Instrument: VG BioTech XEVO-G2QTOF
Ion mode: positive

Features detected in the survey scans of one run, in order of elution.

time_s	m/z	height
414	498.260	4.4e2
414	985.544	4.4e2
414	1461.827	3.7e2
414	993.012	8.6e2
414	995.493	8.3e2
414	1245.122	8.0e2
414	416.233	7.0e2
414	990.567	6.4e2
414	518.312	6.1e2
414	506.747	5.2e2
414	984.507	5.0e2
414	1461.778	4.7e2
414	571.341	4.1e2
414	760.361	8.4e2
414	107.086	7.4e2
414	749.881	6.5e2
414	397.217	5.6e2
414	957.531	1.0e3
414	986.015	6.8e2
414	263.145	6.7e2
414	1004.000	5.8e2
414	1004.488	4.8e2
414	211.110	4.8e2
414	1003.510	1.0e3
414	247.150	8.1e2
414	1000.494	7.0e2
414	1497.745	6.3e2
414	453.256	4.9e2
414	1001.012	4.7e2
414	239.147	3.9e2
414	741.390	3.6e2
414	509.242	4.9e2
414	1246.102	4.1e2
414	986.502	3.8e2
415	533.321	7.2e2
415	266.174	6.5e2
415	530.309	5.3e2
415	285.170	4.4e2
415	977.515	4.0e2
415	239.143	3.6e2
415	498.251	5.6e2
415	151.075	5.0e2
415	992.535	4.2e2
415	741.889	4.8e2
415	497.207	4.8e2
415	992.494	4.6e2
415	285.187	3.6e2
415	1497.783	3.6e2
415	282.607	8.7e2
415	957.535	6.3e2
415	985.509	6.2e2
415	285.107	5.9e2
415	472.272	3.6e2
415	996.514	9.1e2
415	505.310	7.0e2
415	509.249	5.4e2
415	514.236	5.2e2
415	749.381	5.0e2
415	990.582	4.4e2
415	901.494	4.0e2
415	757.367	8.2e2
415	533.342	7.1e2
415	991.554	3.6e2
415	515.242	1.0e3
415	506.257	3.7e2
415	506.718	3.6e2
415	515.219	8.6e2
415	305.119	6.6e2
415	518.322	3.8e2
416	996.541	5.8e2
416	571.342	5.2e2
416	760.377	4.8e2
416	516.724	4.2e2
416	107.086	3.8e2
416	171.080	7.9e2
416	498.257	3.8e2
416	1002.479	8.1e2
416	497.229	7.3e2
416	506.730	7.0e2
416	977.543	6.1e2
416	1019.581	5.1e2
416	266.632	5.1e2
416	181.124	4.6e2
416	274.615	3.6e2
416	515.719	5.2e2
416	757.860	4.5e2
416	304.621	4.3e2
416	956.522	8.3e2
416	1018.576	6.8e2
416	506.239	7.0e2
417	158.002	4.2e2
417	758.851	4.6e2
417	274.622	3.8e2
417	995.518	1.0e3
417	285.107	5.6e2
417	526.212	4.4e2
417	158.964	4.2e2
417	158.005	4.2e2
418	505.315	4.0e2
418	1012.506	8.1e2
418	284.109	6.1e2
418	505.296	5.3e2
419	158.962	7.9e2
419	1018.588	3.6e2
419	158.154	5.4e2
419	530.308	3.9e2
419	433.247	3.7e2
419	301.175	7.0e2
419	423.292	4.0e2
420	441.291	4.1e2
420	265.156	6.4e2
420	974.573	4.1e2
420	267.177	8.1e2
420	453.260	5.2e2
420	433.229	3.8e2
421	471.278	8.4e2
421	532.327	7.4e2
421	158.003	4.9e2
421	435.255	7.9e2
421	441.305	5.8e2
421	459.319	4.0e2
421	488.300	9.9e2
421	516.323	4.3e2
421	405.276	4.5e2
421	470.270	3.7e2
422	184.985	4.8e2
422	516.334	5.9e2
422	130.009	3.9e2
422	471.270	8.9e2
422	423.291	4.4e2
422	453.268	5.8e2
422	265.161	3.7e2
422	324.219	3.7e2
422	111.522	3.7e2
422	90.507	4.3e2
422	453.250	3.8e2
422	516.331	5.7e2
423	453.263	4.5e2
423	139.989	3.8e2
423	110.020	4.6e2
423	533.217	4.1e2
424	324.210	3.8e2
424	504.292	3.6e2
424	469.255	5.1e2
425	469.267	4.1e2
425	184.985	5.2e2
425	532.330	3.7e2
426	169.086	4.5e2
426	111.522	4.6e2
426	139.986	3.9e2
426	267.174	3.8e2
427	267.179	3.9e2
428	130.010	3.6e2
428	158.963	6.4e2
428	169.089	3.6e2
428	267.175	4.6e2
428	469.263	5.3e2
429	169.085	4.4e2
429	90.509	3.6e2
429	469.259	3.9e2
429	485.256	4.5e2
430	158.003	6.0e2
430	506.319	3.9e2
430	184.985	5.1e2
430	158.958	5.0e2
430	485.262	3.9e2
430	283.171	6.8e2
430	158.962	7.0e2
431	471.271	5.1e2
431	435.256	9.3e2
431	171.102	6.4e2
431	90.505	3.7e2
431	453.263	6.8e2
432	301.180	5.6e2
432	507.213	4.3e2
432	171.100	4.6e2
433	416.224	3.7e2
433	954.534	5.4e2
433	169.085	3.8e2
433	487.289	6.4e2
433	435.258	4.3e2
433	452.257	6.9e2
433	281.155	5.3e2
434	954.517	5.0e2
434	508.221	6.8e2
434	416.232	5.8e2
435	184.986	6.1e2
435	954.544	5.8e2
435	515.318	4.9e2
436	452.243	4.6e2
436	169.087	4.1e2
436	452.251	5.4e2
438	433.234	7.9e2
439	90.507	3.9e2
439	514.313	5.4e2
440	130.009	3.8e2
440	283.170	6.4e2
440	507.220	3.7e2
440	486.295	4.9e2
440	486.286	4.9e2
